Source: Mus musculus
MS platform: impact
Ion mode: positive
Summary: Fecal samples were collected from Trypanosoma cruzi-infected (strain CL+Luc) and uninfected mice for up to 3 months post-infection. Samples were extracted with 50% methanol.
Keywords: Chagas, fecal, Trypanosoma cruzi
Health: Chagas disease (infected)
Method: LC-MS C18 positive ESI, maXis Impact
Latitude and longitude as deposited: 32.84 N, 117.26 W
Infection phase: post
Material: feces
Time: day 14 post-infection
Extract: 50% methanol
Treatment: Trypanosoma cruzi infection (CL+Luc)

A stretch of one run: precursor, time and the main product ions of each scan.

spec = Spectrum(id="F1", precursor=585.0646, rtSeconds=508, moz=[583.3997, 582.0402, 563.3713, 553.3161, 549.3423, 520.3131, 519.2653, 505.3311, 495.2751, 462.2816, 447.2954, 437.2402, 404.2462, 389.2526, 371.2459, 331.2108, 313.1988, 233.1793, 177.1147, 175.1357, 157.1279, 133.0913, 117.0945, 99.0854, 89.0635], abundance=[268, 218, 293, 521, 305, 220, 224, 379, 385, 270, 704, 480, 355, 999, 256, 505, 321, 234, 290, 714, 240, 214, 947, 309, 234])

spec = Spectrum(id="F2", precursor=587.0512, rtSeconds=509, moz=[587.0505, 585.3809, 585.0408, 584.3774, 563.3785, 553.3207, 549.3425, 520.3349, 519.2662, 505.3364, 447.2937, 437.2422, 404.2412, 389.2522, 371.2362, 331.2115, 313.2007, 233.1772, 175.1366, 157.1249, 133.0900, 117.0947, 89.0637, 87.0470], abundance=[999, 70, 43, 114, 44, 46, 61, 60, 46, 63, 107, 55, 71, 119, 46, 39, 123, 57, 72, 46, 95, 122, 42, 41])

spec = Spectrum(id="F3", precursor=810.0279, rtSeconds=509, moz=[810.0264, 807.5352, 784.4768, 783.4703, 725.4266, 667.3912, 621.4156, 610.3469, 609.3426, 563.3773, 551.3062, 505.3300, 493.2673, 447.2934, 435.2231, 390.2612, 389.2508, 377.1769, 371.2429, 369.3567, 331.2118, 319.1387, 313.1985, 233.1761, 215.1473, 186.1286, 180.0924, 176.1400, 175.1358, 157.1248, 157.1094, 117.0944, 115.0788, 103.0431, 99.0847, 87.0494], abundance=[999, 16, 21, 43, 21, 28, 13, 14, 30, 19, 25, 26, 19, 39, 18, 16, 31, 20, 24, 36, 15, 12, 22, 33, 19, 33, 15, 14, 69, 33, 39, 79, 17, 16, 27, 20])

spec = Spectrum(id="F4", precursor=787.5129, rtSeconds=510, moz=[787.5122, 759.0112, 758.5052, 740.4495, 739.4454, 682.4069, 681.4080, 623.3611, 621.4142, 565.3188, 563.3754, 507.2792, 505.3351, 449.2349, 448.2957, 447.2936, 391.1977, 389.2529, 371.2411, 333.1510, 331.2077, 313.2001, 244.1693, 233.1770, 215.1486, 186.1272, 175.1364, 158.0778, 157.1237, 157.1081, 131.0734, 117.0949, 115.0793, 103.0422, 99.0842, 87.0479], abundance=[999, 9, 10, 10, 30, 11, 28, 28, 11, 24, 12, 25, 18, 13, 10, 29, 19, 39, 12, 10, 15, 18, 12, 39, 10, 42, 70, 23, 26, 28, 11, 79, 23, 18, 25, 20])

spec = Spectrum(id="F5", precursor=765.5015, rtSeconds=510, moz=[765.4988, 754.4595, 753.4594, 696.4235, 695.4214, 679.4535, 638.3776, 637.3716, 621.4231, 579.3347, 563.3773, 521.2893, 505.3353, 463.2547, 448.2916, 447.2961, 405.2106, 389.2529, 347.1711, 331.2126, 313.2007, 233.1776, 215.1478, 186.1268, 175.1367, 157.1258, 157.1065, 133.0901, 131.0755, 117.0953, 115.0791, 108.0913, 103.0436, 99.0835, 87.0480, 81.0361], abundance=[999, 16, 22, 9, 34, 10, 9, 24, 15, 22, 14, 15, 19, 16, 9, 21, 20, 26, 22, 17, 16, 36, 17, 30, 48, 23, 30, 11, 12, 65, 25, 19, 14, 13, 16, 9])

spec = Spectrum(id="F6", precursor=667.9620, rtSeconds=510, moz=[666.4312, 666.1019, 665.7626, 665.4335, 665.0935, 664.9561, 664.7643, 664.4525, 663.9493, 642.4391, 641.9407, 641.4369, 622.3881, 621.3988, 610.3986, 610.0786, 606.4011, 606.0714, 605.7362, 563.3525, 506.2989, 505.3342, 505.3009, 447.2613, 389.2536, 389.2195, 371.2430, 233.1747, 175.1355, 157.1077, 133.0905, 117.0942, 117.0583, 115.0787, 99.0823, 81.0372], abundance=[94, 164, 350, 613, 954, 266, 999, 793, 75, 61, 127, 169, 59, 116, 57, 142, 71, 99, 152, 83, 69, 84, 109, 169, 139, 89, 60, 148, 204, 90, 61, 260, 92, 78, 74, 66])

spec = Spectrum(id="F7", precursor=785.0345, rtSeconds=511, moz=[782.5245, 782.0220, 781.5264, 781.0228, 740.4470, 739.4446, 682.4130, 681.4058, 623.3608, 565.3182, 563.3768, 507.2767, 505.3357, 449.2332, 447.2904, 391.1934, 389.2522, 389.2244, 333.1532, 313.2001, 291.2197, 235.1223, 233.1764, 215.1510, 186.1283, 175.1366, 158.0776, 157.1261, 157.1078, 131.0747, 117.0957, 115.0791, 108.0915, 103.0415, 99.0844, 87.0483], abundance=[138, 410, 999, 495, 122, 198, 99, 254, 178, 147, 107, 143, 158, 115, 127, 157, 206, 108, 107, 138, 109, 116, 250, 105, 210, 529, 175, 352, 259, 117, 749, 214, 105, 137, 196, 129])

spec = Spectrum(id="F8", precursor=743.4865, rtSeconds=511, moz=[743.4867, 714.9896, 714.4874, 709.4309, 651.3930, 621.4221, 593.3548, 563.3765, 535.3129, 505.3354, 477.2654, 447.2930, 419.2281, 389.2545, 361.1844, 331.2113, 313.1987, 291.2196, 233.1766, 215.1470, 205.1101, 186.1281, 175.1374, 172.0944, 157.1237, 157.1079, 147.0705, 117.0953, 115.0792, 108.0901, 103.0431, 99.0849, 89.0651, 87.0469, 81.0353], abundance=[999, 11, 9, 23, 25, 9, 20, 16, 23, 24, 16, 32, 19, 27, 19, 20, 16, 9, 24, 13, 11, 31, 39, 9, 25, 32, 11, 53, 14, 11, 16, 24, 9, 12, 10])

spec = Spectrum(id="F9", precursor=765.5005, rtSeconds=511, moz=[765.4988, 754.4684, 753.4594, 737.5011, 695.4225, 638.3807, 637.3763, 621.4175, 580.3387, 579.3340, 563.3785, 521.2901, 505.3314, 463.2509, 447.2961, 405.2127, 389.2523, 371.2419, 347.1700, 331.2118, 313.2002, 291.2204, 255.1604, 233.1767, 215.1506, 186.1281, 175.1357, 165.0846, 157.1261, 157.1061, 117.0951, 115.0792, 108.0897, 103.0431, 99.0847, 81.0357], abundance=[999, 12, 31, 14, 24, 12, 24, 16, 14, 22, 11, 17, 17, 20, 35, 20, 34, 19, 13, 18, 15, 11, 13, 26, 10, 26, 61, 12, 22, 27, 79, 11, 12, 23, 33, 10])

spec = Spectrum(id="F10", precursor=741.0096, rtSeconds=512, moz=[739.4614, 738.4772, 737.9988, 737.4883, 714.4786, 709.4274, 679.4510, 651.3958, 621.4128, 593.3525, 563.3777, 535.3135, 505.3315, 477.2716, 447.2917, 419.2319, 389.2523, 371.2407, 361.1859, 331.2121, 313.2022, 291.2188, 233.1774, 215.1488, 205.1104, 186.1268, 175.1359, 157.1257, 157.1071, 147.0710, 137.1109, 117.0949, 115.0789, 103.0423, 99.0843, 87.0480], abundance=[160, 167, 255, 376, 176, 226, 164, 364, 180, 272, 160, 280, 337, 221, 423, 284, 411, 131, 372, 208, 152, 193, 321, 127, 197, 385, 767, 449, 215, 153, 139, 999, 232, 213, 241, 222])

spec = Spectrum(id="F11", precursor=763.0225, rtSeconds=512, moz=[760.5082, 760.0134, 759.5102, 759.0103, 753.4572, 737.5027, 736.9908, 695.4176, 679.4580, 637.3737, 622.4169, 579.3391, 563.3736, 521.3065, 505.3333, 463.2540, 447.2941, 405.2059, 389.2541, 347.1715, 331.2137, 313.1985, 291.2206, 255.1571, 233.1778, 186.1295, 175.1368, 165.0876, 157.1264, 157.1068, 117.0952, 115.0798, 108.0904, 103.0406, 99.0841, 87.0493], abundance=[134, 300, 509, 154, 264, 84, 101, 245, 103, 162, 81, 131, 162, 84, 187, 206, 151, 132, 258, 161, 151, 126, 125, 109, 204, 336, 643, 111, 247, 184, 999, 202, 250, 159, 131, 105])

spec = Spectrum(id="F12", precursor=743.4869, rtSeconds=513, moz=[743.4874, 714.4882, 709.4355, 679.4586, 651.3953, 621.4203, 593.3495, 563.3740, 536.3157, 535.3076, 505.3398, 477.2725, 447.2943, 419.2264, 389.2514, 371.2406, 361.1859, 331.2116, 313.2013, 233.1779, 215.1477, 186.1266, 177.1180, 175.1376, 172.0943, 157.1262, 157.1069, 117.0947, 115.0789, 103.0435, 101.1001, 99.0841, 87.0475, 81.0352], abundance=[999, 15, 17, 9, 24, 18, 27, 15, 10, 34, 15, 21, 29, 19, 33, 9, 12, 17, 21, 22, 12, 27, 9, 36, 9, 24, 20, 65, 14, 14, 9, 18, 14, 12])

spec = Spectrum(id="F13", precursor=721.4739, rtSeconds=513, moz=[721.4739, 718.7923, 718.4533, 718.1238, 692.4648, 666.4073, 665.4123, 664.0999, 608.3730, 607.3680, 561.3636, 549.3223, 505.3408, 491.2848, 447.2892, 434.2483, 433.2459, 389.2561, 375.2024, 331.2105, 317.1613, 234.1820, 233.1768, 186.1265, 179.1004, 177.1143, 175.1363, 161.0858, 157.1276, 157.1065, 117.0948, 115.0791, 103.0421, 99.0858, 87.0481, 81.0353], abundance=[999, 17, 21, 18, 11, 10, 22, 11, 12, 29, 12, 22, 14, 23, 22, 14, 20, 41, 22, 14, 9, 11, 25, 26, 17, 9, 49, 10, 24, 21, 47, 15, 18, 20, 11, 9])

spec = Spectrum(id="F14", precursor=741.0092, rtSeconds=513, moz=[738.4822, 738.0021, 737.4959, 736.9988, 714.9875, 714.4820, 710.4594, 709.4368, 652.3985, 651.3912, 621.4214, 593.3569, 563.3790, 535.3081, 505.3350, 477.2683, 448.2990, 447.2942, 419.2239, 389.2527, 371.2385, 361.1861, 331.2142, 313.1988, 303.1435, 233.1791, 186.1269, 177.1180, 175.1376, 157.1100, 133.0901, 117.0947, 115.0780, 108.0892, 103.0427, 99.0841], abundance=[297, 347, 859, 425, 261, 267, 229, 598, 280, 387, 242, 457, 301, 414, 426, 484, 240, 604, 336, 414, 360, 334, 334, 302, 247, 419, 500, 240, 845, 542, 224, 999, 290, 246, 363, 451])

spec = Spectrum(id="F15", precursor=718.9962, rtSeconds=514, moz=[715.9703, 715.4882, 692.4698, 685.4645, 666.4190, 665.4119, 607.3656, 563.3739, 549.3258, 506.3381, 505.3339, 491.2849, 447.2940, 433.2480, 390.2574, 389.2569, 375.2032, 331.2124, 313.1989, 291.2187, 255.1599, 233.1759, 186.1268, 175.1366, 157.1270, 157.1073, 133.0894, 117.0950, 115.0791, 108.0908, 103.0439, 99.0834, 87.0475], abundance=[203, 368, 218, 155, 170, 290, 386, 178, 390, 167, 374, 430, 450, 263, 174, 421, 600, 265, 269, 161, 180, 318, 413, 569, 572, 347, 183, 999, 352, 316, 729, 314, 264])

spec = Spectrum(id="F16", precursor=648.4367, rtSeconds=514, moz=[646.4766, 646.0681, 645.7421, 645.4755, 645.4216, 645.0663, 627.3507, 621.4198, 613.4163, 612.9212, 612.4124, 591.3945, 591.0643, 590.7269, 569.3178, 563.3792, 505.3358, 470.2782, 447.2990, 389.2535, 313.2021, 177.1159, 175.1362, 157.1269, 133.0887, 117.0936, 115.0779, 99.0841, 87.0490], abundance=[345, 408, 498, 552, 697, 304, 435, 588, 309, 518, 999, 423, 996, 785, 297, 396, 501, 262, 690, 812, 435, 406, 912, 452, 425, 991, 505, 352, 600])

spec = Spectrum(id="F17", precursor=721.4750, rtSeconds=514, moz=[721.4742, 719.4525, 718.8043, 718.4526, 718.1208, 692.4604, 665.4090, 607.3658, 549.3263, 505.3380, 491.2833, 447.2906, 433.2419, 389.2544, 376.2042, 375.2018, 371.2455, 332.2174, 331.2112, 313.1995, 291.2217, 255.1596, 233.1772, 219.1273, 186.1276, 177.1163, 175.1373, 157.1276, 131.0745, 117.0949, 115.0787, 103.0420, 99.0852, 89.0626, 87.0500, 81.0356], abundance=[999, 8, 9, 19, 9, 10, 27, 18, 26, 13, 21, 25, 25, 26, 9, 22, 14, 9, 22, 10, 8, 10, 23, 9, 16, 8, 43, 17, 9, 54, 15, 29, 20, 9, 12, 9])

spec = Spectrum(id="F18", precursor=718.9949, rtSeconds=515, moz=[716.7748, 716.4479, 715.4848, 699.1179, 692.9774, 692.4698, 665.4025, 621.4187, 608.3748, 607.3637, 563.3767, 550.3309, 549.3265, 505.3404, 491.2915, 447.2934, 433.2446, 389.2542, 375.1964, 371.2447, 331.2098, 313.2032, 233.1773, 215.1479, 186.1265, 175.1375, 161.0835, 157.1253, 157.1080, 133.0865, 117.0955, 115.0784, 108.0885, 103.0444, 99.0851, 87.0491], abundance=[126, 145, 596, 188, 128, 130, 202, 181, 152, 258, 127, 125, 318, 132, 241, 249, 309, 348, 309, 221, 149, 194, 305, 179, 426, 820, 122, 236, 229, 167, 999, 260, 133, 309, 282, 150])

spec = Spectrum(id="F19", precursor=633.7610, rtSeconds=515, moz=[631.3983, 631.0523, 630.7411, 630.4031, 622.4134, 621.4214, 603.4128, 583.3363, 563.3786, 525.2871, 506.3398, 505.3355, 447.2940, 429.2867, 419.2529, 389.2535, 387.2310, 371.2420, 331.2132, 313.2022, 233.1768, 188.1075, 177.1187, 175.1359, 157.1264, 133.0909, 117.0954, 115.0789, 99.0852], abundance=[186, 300, 193, 221, 204, 346, 162, 208, 640, 206, 162, 869, 999, 155, 177, 949, 154, 264, 525, 417, 394, 161, 197, 590, 230, 436, 787, 225, 290])

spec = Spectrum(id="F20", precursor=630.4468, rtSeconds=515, moz=[622.4174, 621.4196, 606.7313, 606.3955, 606.0595, 593.3776, 583.3301, 564.3557, 563.3762, 535.3314, 525.2848, 506.3342, 505.3351, 448.2922, 447.2969, 429.2843, 390.2546, 389.2523, 371.2355, 331.2060, 313.1999, 233.1783, 177.1136, 175.1375, 157.1219, 144.0804, 133.0897, 118.0986, 117.0955, 115.0783, 99.0835, 89.0637, 87.0491], abundance=[177, 536, 229, 168, 330, 184, 311, 296, 641, 172, 266, 313, 829, 180, 999, 164, 171, 817, 257, 362, 480, 263, 165, 523, 198, 176, 431, 170, 925, 354, 264, 190, 234])

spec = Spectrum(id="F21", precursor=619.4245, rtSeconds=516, moz=[616.7394, 611.3533, 597.3461, 571.3571, 563.3815, 539.3036, 513.3165, 505.3380, 481.2596, 455.2755, 447.2946, 433.2523, 429.2800, 426.2524, 397.2334, 389.2497, 371.2393, 331.2130, 313.2001, 233.1781, 177.1150, 175.1365, 157.1248, 133.0897, 117.0948, 115.0788, 99.0849, 89.0642, 87.0481, 81.0350], abundance=[223, 200, 507, 207, 399, 260, 194, 756, 325, 215, 999, 221, 224, 204, 213, 783, 224, 432, 268, 366, 256, 807, 240, 479, 883, 220, 376, 246, 265, 215])

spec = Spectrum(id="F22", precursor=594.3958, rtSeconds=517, moz=[592.7222, 592.3834, 592.0563, 591.7184, 591.3853, 591.2963, 591.0396, 581.3255, 563.3781, 534.3229, 523.2694, 506.3329, 505.3336, 505.3038, 465.2306, 447.2912, 407.1904, 389.2520, 371.2455, 331.2117, 313.2027, 233.1779, 175.1361, 173.0828, 157.1248, 157.1087, 117.0947, 115.0807, 87.0480], abundance=[113, 247, 476, 782, 999, 42, 45, 42, 70, 55, 51, 41, 88, 62, 60, 132, 67, 166, 48, 86, 89, 48, 94, 44, 67, 46, 132, 70, 43])

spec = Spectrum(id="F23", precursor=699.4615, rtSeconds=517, moz=[699.4596, 697.4196, 697.0851, 696.4575, 679.4265, 670.4474, 663.9492, 639.4219, 621.3784, 564.3443, 563.3829, 563.3397, 505.3174, 479.2871, 448.2637, 447.2906, 447.2637, 429.2876, 389.2517, 389.2199, 233.1787, 215.1510, 186.1278, 177.1167, 175.1365, 175.0988, 157.1256, 157.1063, 133.0890, 117.0951, 117.0583, 115.0808, 99.0839, 89.0619, 87.0485, 81.0367], abundance=[999, 29, 18, 21, 26, 15, 13, 17, 19, 11, 15, 18, 22, 11, 12, 34, 25, 16, 24, 25, 26, 13, 23, 17, 46, 11, 12, 26, 16, 72, 23, 13, 13, 12, 23, 16])

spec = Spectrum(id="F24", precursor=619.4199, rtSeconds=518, moz=[616.3978, 616.0612, 597.3469, 563.3745, 542.8416, 542.3374, 539.2997, 505.3333, 481.2636, 455.2642, 448.2940, 447.2941, 426.2450, 389.2532, 331.2099, 313.2033, 233.1784, 177.1152, 175.1344, 157.1084, 133.0891, 117.0945, 99.0842, 89.0624, 87.0490], abundance=[537, 576, 688, 555, 330, 334, 437, 535, 379, 262, 317, 694, 297, 889, 354, 513, 494, 287, 818, 317, 653, 999, 356, 336, 535])

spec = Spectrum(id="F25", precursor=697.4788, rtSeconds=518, moz=[694.4636, 690.0978, 680.4327, 679.4301, 671.4615, 670.9529, 670.4554, 639.7531, 639.4301, 621.3818, 607.3963, 563.3465, 505.3006, 448.2982, 447.2911, 447.2644, 389.2545, 389.2177, 331.2104, 313.1981, 233.1778, 186.1256, 177.1180, 175.1360, 157.1278, 157.1082, 133.0890, 117.0951, 117.0583, 115.0796, 108.0882, 99.0831, 89.0656, 87.0479], abundance=[183, 132, 139, 276, 228, 276, 355, 176, 146, 302, 133, 250, 270, 157, 387, 331, 370, 418, 175, 253, 411, 150, 154, 536, 477, 173, 232, 999, 278, 290, 310, 151, 203, 203])

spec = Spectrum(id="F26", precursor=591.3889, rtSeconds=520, moz=[591.3859, 589.3665, 589.0382, 588.7079, 567.3376, 563.3743, 527.3304, 509.2913, 505.3326, 498.3129, 469.2919, 451.2520, 447.2931, 411.2460, 393.2120, 390.2542, 389.2537, 371.2340, 331.2130, 313.2013, 255.1617, 233.1791, 177.1176, 175.1373, 157.1230, 144.0811, 133.0903, 117.0948, 115.0794, 99.0844, 89.0629], abundance=[999, 47, 47, 53, 53, 57, 33, 41, 89, 42, 48, 53, 127, 34, 40, 37, 150, 40, 67, 47, 33, 36, 42, 94, 37, 41, 51, 124, 35, 36, 35])

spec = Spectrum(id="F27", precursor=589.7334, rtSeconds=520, moz=[587.0434, 586.3783, 568.3339, 567.3353, 563.3727, 509.2948, 505.3359, 498.3161, 451.2533, 448.2973, 447.2937, 445.2819, 393.2082, 390.2570, 389.2540, 382.2264, 371.2336, 331.2108, 313.2016, 177.1151, 175.1358, 157.1266, 133.0893, 117.0957, 115.0796, 99.0849], abundance=[249, 309, 259, 400, 456, 351, 486, 275, 332, 297, 998, 242, 599, 327, 895, 370, 327, 330, 581, 233, 660, 396, 551, 999, 365, 343])

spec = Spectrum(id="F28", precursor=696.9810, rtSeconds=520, moz=[694.4459, 693.9788, 693.7750, 693.4725, 692.9697, 679.4119, 670.9559, 670.4570, 640.0945, 639.7604, 639.4171, 621.4225, 621.3813, 563.3443, 505.3060, 447.2926, 447.2599, 389.2528, 389.2141, 331.2122, 331.1786, 291.2213, 233.1758, 215.1477, 186.1264, 175.1374, 175.0974, 157.1265, 157.1068, 133.0908, 117.0943, 117.0596, 115.0799, 99.0844, 87.0494, 81.0354], abundance=[160, 279, 170, 909, 203, 158, 253, 401, 213, 153, 236, 176, 260, 260, 310, 359, 308, 558, 247, 320, 211, 178, 372, 185, 381, 614, 159, 363, 192, 351, 999, 281, 257, 315, 172, 196])

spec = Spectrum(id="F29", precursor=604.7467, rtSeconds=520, moz=[602.0511, 601.7242, 601.3850, 563.3849, 553.3226, 505.3329, 491.8058, 491.2985, 462.2787, 448.2979, 447.2933, 437.2350, 429.2837, 415.2555, 390.2620, 389.2547, 371.2411, 331.2108, 313.1949, 255.1613, 233.1792, 177.1170, 175.1350, 133.0907, 117.0957, 115.0789, 99.0860, 89.0635], abundance=[299, 539, 534, 423, 280, 711, 239, 264, 234, 221, 800, 407, 208, 225, 210, 643, 202, 402, 309, 283, 220, 306, 574, 242, 999, 236, 226, 277])

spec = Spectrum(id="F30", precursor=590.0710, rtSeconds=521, moz=[588.3741, 587.3741, 587.0506, 586.7050, 586.3739, 567.3385, 563.3823, 509.2961, 505.3347, 451.2527, 447.2914, 440.7747, 411.2535, 393.2103, 389.2524, 380.2487, 371.2422, 331.2106, 313.2007, 233.1817, 177.1167, 175.1372, 144.0795, 133.0888, 117.0954, 115.0785, 89.0664], abundance=[274, 320, 438, 525, 304, 500, 399, 265, 599, 358, 813, 272, 270, 708, 999, 242, 289, 447, 725, 281, 267, 805, 384, 473, 945, 377, 255])

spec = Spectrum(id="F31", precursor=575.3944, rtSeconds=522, moz=[563.3833, 534.3365, 523.3112, 506.3437, 505.3315, 479.2433, 447.2934, 421.2024, 418.2566, 407.2308, 389.2545, 371.2356, 349.1880, 331.2129, 313.2042, 177.1199, 175.1371, 157.1258, 144.0803, 133.0900, 117.0954, 115.0792, 87.0491], abundance=[394, 235, 428, 398, 866, 242, 999, 285, 319, 383, 901, 253, 483, 714, 315, 259, 990, 255, 284, 456, 400, 451, 240])

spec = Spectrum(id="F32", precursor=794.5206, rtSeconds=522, moz=[794.5220, 792.5300, 792.1792, 791.8519, 791.5174, 754.4652, 753.4647, 696.4293, 695.4202, 638.3870, 637.3809, 579.3419, 563.3741, 521.2946, 505.3361, 463.2533, 447.2947, 405.2093, 389.2530, 371.2355, 347.1709, 331.2127, 313.2029, 233.1768, 215.1465, 186.1287, 175.1365, 165.0860, 163.1010, 157.1230, 157.1075, 117.0956, 115.0798, 103.0430, 99.0848, 87.0495], abundance=[999, 15, 13, 24, 28, 17, 34, 11, 28, 11, 30, 23, 23, 19, 35, 28, 34, 18, 34, 12, 11, 15, 22, 21, 13, 29, 64, 11, 11, 23, 28, 82, 15, 27, 24, 19])

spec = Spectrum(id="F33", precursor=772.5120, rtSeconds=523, moz=[772.5086, 769.4767, 768.4786, 767.4785, 737.5048, 709.4355, 665.4457, 651.3939, 621.4260, 593.3548, 563.3787, 535.3148, 506.3407, 505.3385, 477.2682, 448.3016, 447.2952, 419.2272, 389.2535, 371.2415, 361.1870, 331.2123, 313.2004, 233.1798, 215.1515, 205.1095, 186.1274, 175.1369, 157.1234, 157.1090, 117.0956, 115.0793, 103.0439, 99.0852, 87.0496, 81.0366], abundance=[999, 10, 10, 25, 12, 31, 10, 31, 16, 30, 20, 24, 10, 33, 16, 13, 41, 25, 42, 10, 21, 11, 25, 36, 10, 18, 41, 50, 20, 24, 74, 18, 30, 40, 23, 16])

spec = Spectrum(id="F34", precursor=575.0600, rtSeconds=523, moz=[573.4324, 572.7117, 572.0359, 571.7084, 563.3744, 534.3493, 523.3057, 506.3262, 505.3323, 476.2955, 448.2974, 447.2902, 445.2820, 389.2536, 371.2445, 360.2185, 349.1839, 331.1916, 313.2022, 175.1379, 157.1259, 133.0911, 117.0947, 115.0794, 87.0476], abundance=[559, 261, 391, 409, 719, 241, 433, 251, 627, 524, 340, 982, 340, 999, 325, 266, 554, 253, 448, 640, 317, 389, 829, 413, 697])

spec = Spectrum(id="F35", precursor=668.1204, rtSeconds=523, moz=[665.7447, 665.4255, 665.0941, 664.7531, 627.3552, 621.4172, 610.7433, 610.4062, 610.0765, 569.3190, 564.3813, 563.3790, 506.3429, 505.3340, 448.3002, 447.2958, 389.2554, 371.2439, 331.2131, 313.2014, 291.2206, 233.1792, 186.1270, 175.1347, 157.1271, 157.1086, 133.0885, 117.0948, 115.0794, 99.0852, 89.0653, 87.0471], abundance=[194, 318, 243, 213, 373, 447, 308, 411, 532, 222, 292, 598, 282, 595, 241, 999, 982, 253, 441, 361, 242, 259, 357, 802, 352, 259, 404, 848, 405, 305, 249, 330])

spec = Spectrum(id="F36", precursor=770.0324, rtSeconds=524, moz=[768.4756, 767.4808, 767.0264, 766.5176, 709.4385, 679.4493, 651.3957, 621.4188, 593.3521, 535.3140, 505.3396, 477.2742, 447.2932, 419.2305, 389.2539, 361.1895, 331.2153, 313.1954, 291.2203, 233.1791, 215.1522, 205.1109, 186.1262, 176.1429, 175.1367, 166.1324, 157.1260, 157.1066, 147.0713, 137.1105, 117.0951, 115.0801, 108.0895, 103.0432, 99.0847, 87.0493], abundance=[250, 407, 280, 602, 372, 184, 283, 186, 328, 241, 214, 213, 467, 362, 551, 247, 185, 206, 188, 490, 192, 179, 375, 173, 759, 168, 517, 269, 241, 207, 999, 375, 299, 339, 462, 246])

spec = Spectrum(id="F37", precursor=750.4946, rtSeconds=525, moz=[750.4956, 748.8275, 748.4915, 748.1567, 747.8228, 747.4851, 724.4571, 723.4551, 688.7954, 688.4609, 665.4122, 621.4222, 607.3669, 563.3842, 550.3221, 549.3336, 505.3369, 503.3221, 491.2875, 447.2941, 433.2433, 389.2502, 375.2062, 371.2452, 313.2038, 233.1778, 215.1496, 186.1288, 175.1377, 157.1264, 157.1080, 131.0745, 117.0946, 115.0795, 103.0422, 99.0845], abundance=[999, 29, 47, 96, 131, 99, 14, 24, 11, 11, 41, 18, 26, 18, 12, 18, 21, 10, 25, 37, 14, 30, 13, 17, 14, 28, 17, 29, 48, 23, 18, 11, 65, 28, 22, 18])

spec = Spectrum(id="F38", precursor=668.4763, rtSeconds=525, moz=[665.4214, 665.0770, 627.3547, 622.4202, 621.4200, 610.4078, 610.0825, 563.3759, 506.3397, 505.3355, 503.3225, 447.2930, 429.2905, 389.2523, 371.2411, 331.2156, 313.2023, 255.1558, 233.1788, 186.1278, 177.1188, 175.1368, 157.1273, 133.0923, 117.0946, 115.0796, 108.0912, 99.0850], abundance=[188, 159, 157, 158, 350, 247, 135, 543, 203, 678, 216, 820, 136, 720, 224, 359, 252, 175, 359, 319, 190, 660, 363, 263, 999, 227, 212, 296])

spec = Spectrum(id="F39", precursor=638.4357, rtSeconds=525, moz=[636.4057, 636.1607, 636.0756, 635.7466, 635.4097, 621.4125, 597.3468, 563.3790, 539.3010, 505.3322, 477.3063, 447.2936, 393.2117, 389.2530, 331.2151, 313.2028, 233.1764, 177.1158, 175.1360, 157.1248, 133.0893, 117.0946, 115.0793, 99.0838, 89.0646], abundance=[275, 235, 242, 531, 606, 366, 229, 371, 226, 516, 271, 684, 256, 446, 270, 293, 460, 357, 668, 398, 488, 999, 338, 355, 231])

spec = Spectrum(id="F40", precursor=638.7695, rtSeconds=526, moz=[636.4123, 635.4086, 621.4114, 597.3514, 571.3577, 564.3719, 563.3715, 539.3063, 505.3322, 481.2605, 448.2942, 447.2952, 389.2508, 371.2453, 331.2121, 313.1992, 233.1758, 177.1172, 175.1375, 157.1281, 144.0825, 133.0898, 117.0959, 115.0802, 99.0848, 89.0631, 87.0500], abundance=[233, 190, 243, 269, 248, 208, 531, 199, 633, 345, 204, 651, 537, 310, 213, 326, 224, 278, 715, 287, 238, 470, 999, 262, 204, 218, 249])
